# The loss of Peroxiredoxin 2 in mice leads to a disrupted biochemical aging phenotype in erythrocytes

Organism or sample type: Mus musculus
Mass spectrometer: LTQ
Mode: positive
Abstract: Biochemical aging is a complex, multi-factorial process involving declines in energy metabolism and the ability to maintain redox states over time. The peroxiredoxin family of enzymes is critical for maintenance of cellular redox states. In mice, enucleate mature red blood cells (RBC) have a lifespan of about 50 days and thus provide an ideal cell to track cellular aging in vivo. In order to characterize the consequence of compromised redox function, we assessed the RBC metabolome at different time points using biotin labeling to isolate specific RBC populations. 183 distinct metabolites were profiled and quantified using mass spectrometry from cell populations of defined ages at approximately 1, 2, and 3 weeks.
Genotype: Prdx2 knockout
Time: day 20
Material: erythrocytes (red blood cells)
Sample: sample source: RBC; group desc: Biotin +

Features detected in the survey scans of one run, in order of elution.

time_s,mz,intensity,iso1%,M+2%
340,454.3,2.3e4,-,-
340,295.2,2.3e4,-,-
340,466.3,2.0e4,-,-
340,387.3,2.0e4,-,-
340,315.2,2.0e4,-,-
340,226.4,1.8e4,-,-
340,850.7,1.8e4,-,-
340,314.2,1.8e4,-,-
340,376.3,1.7e4,-,-
340,270.3,1.7e4,-,-
340,415.4,1.6e4,-,-
340,398.2,1.5e4,-,-
340,866.7,1.5e4,-,-
340,533.4,1.4e4,-,-
340,273.2,1.4e4,-,-
340,311.3,1.4e4,-,-
340,371.2,1.3e4,-,-
340,848.5,1.3e4,-,-
340,153.1,1.3e4,-,-
340,859.5,1.2e4,-,-
340,296.1,1.1e4,-,-
340,249.3,9.7e3,-,-
340,290.2,9.1e3,-,-
340,410.3,4.7e4,-,-
340,818.5,3.0e4,-,-
340,856.5,3.0e4,-,-
340,335.3,2.9e4,-,-
340,876.5,2.2e4,73,-
340,774.8,2.1e4,-,-
340,665.9,2.0e4,59,-
340,326.4,2.0e4,-,-
340,304.2,1.9e4,-,-
340,889.5,1.9e4,76,-
340,368.4,1.7e4,-,-
340,299.2,1.7e4,-,-
340,678.5,1.7e4,70,-
340,351.3,1.7e4,-,-
340,316.1,1.7e4,-,-
340,455.2,1.7e4,-,-
340,745.1,1.6e4,-,-
340,800.7,1.5e4,-,-
340,286.5,1.3e4,-,-
340,358.1,1.3e4,-,-
340,698.4,1.2e4,-,-
340,813.9,1.2e4,-,-
340,388.2,1.2e4,-,-
340,696.4,1.1e4,-,-
340,528.4,1.1e4,-,-
340,722.0,9.1e3,-,-
341,758.5,5.5e4,-,-
341,441.4,4.5e4,37,-
341,831.7,3.4e4,-,-
341,772.7,3.4e4,-,-
341,854.5,3.3e4,67,-
341,323.4,2.7e4,-,-
341,282.1,2.3e4,-,-
341,378.4,2.1e4,-,-
341,888.5,2.1e4,-,-
341,267.3,2.0e4,-,-
341,372.2,2.0e4,-,-
341,463.4,1.9e4,-,-
341,750.3,1.7e4,-,-
341,865.6,1.6e4,-,-
341,852.5,1.6e4,-,-
341,876.2,1.5e4,-,-
341,341.3,1.4e4,-,-
341,349.2,1.3e4,-,-
341,236.1,1.2e4,-,-
341,864.4,1.0e4,-,-
341,238.1,1.0e4,-,-
341,373.3,9.9e3,-,-
341,590.4,8.8e3,-,-
341,790.4,2.5e4,-,-
341,798.5,1.9e4,72,-
341,858.6,1.9e4,-,-
341,676.5,1.7e4,-,-
341,842.7,1.7e4,-,-
341,771.6,1.6e4,-,-
341,379.5,1.3e4,-,-
341,542.3,1.3e4,-,-
341,914.3,1.2e4,-,-
341,403.3,1.2e4,-,-
341,849.7,1.2e4,-,-
341,640.2,1.2e4,-,-
341,589.5,1.1e4,-,-
341,348.2,1.1e4,-,-
341,430.5,1.0e4,-,-
341,788.9,1.0e4,-,-
341,381.3,9.8e3,-,-
342,426.1,4.8e4,-,-
342,803.9,4.4e4,-,-
342,826.7,4.3e4,-,-
342,431.4,4.2e4,-,-
342,393.3,4.1e4,-,-
342,418.4,4.1e4,-,-
342,427.4,3.9e4,-,-
342,823.8,3.3e4,-,-
342,819.4,2.9e4,-,-
342,408.5,2.7e4,-,-
342,824.4,2.5e4,-,-
